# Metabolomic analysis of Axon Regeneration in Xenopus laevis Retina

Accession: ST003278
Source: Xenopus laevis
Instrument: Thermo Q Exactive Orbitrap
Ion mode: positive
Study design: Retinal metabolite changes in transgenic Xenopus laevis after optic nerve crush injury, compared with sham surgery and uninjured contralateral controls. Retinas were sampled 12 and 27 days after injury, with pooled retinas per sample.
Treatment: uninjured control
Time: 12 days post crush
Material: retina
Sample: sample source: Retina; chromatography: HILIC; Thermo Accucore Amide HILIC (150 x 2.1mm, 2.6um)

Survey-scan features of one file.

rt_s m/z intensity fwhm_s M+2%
115 405.2604 1.4e6 5 -
115 312.3620 1.4e6 4 -
115 141.1021 1.4e6 7 -
115 155.1541 1.4e6 4 -
115 434.2661 1.3e6 4 -
115 328.2323 1.3e6 4 -
115 326.2531 1.3e6 4 -
115 140.0681 1.3e6 7 -
115 186.1850 1.3e6 6 -
115 440.4089 1.3e6 6 -
115 202.1799 1.3e6 5 -
115 429.3180 1.3e6 7 -
115 280.2996 1.3e6 5 -
115 173.0783 1.3e6 4 -
115 129.1387 1.2e6 6 -
115 659.3524 1.2e6 4 -
115 172.9796 1.2e6 10 -
115 200.2007 1.2e6 10 -
115 585.2876 1.2e6 4 -
115 405.0526 1.2e6 4 -
115 487.3598 1.2e6 5 -
115 415.3024 1.2e6 4 -
115 400.3052 1.2e6 4 -
115 430.2430 1.2e6 4 -
115 557.1786 1.2e6 4 -
115 432.2373 1.2e6 4 -
115 569.3138 1.1e6 4 -
115 123.0918 1.1e6 5 -
115 786.4755 1.1e6 4 -
115 71.0821 1.1e6 4 -
115 85.0766 1.1e6 8 -
115 174.1487 1.1e6 7 -
115 214.2163 1.1e6 5 -
115 144.1382 1.1e6 5 -
115 242.2474 1.1e6 7 -
115 394.3521 1.1e6 4 -
115 763.3788 1.1e6 7 -
115 439.2214 1.1e6 4 -
115 283.1747 1.1e6 5 -
115 245.1281 1.0e6 4 -
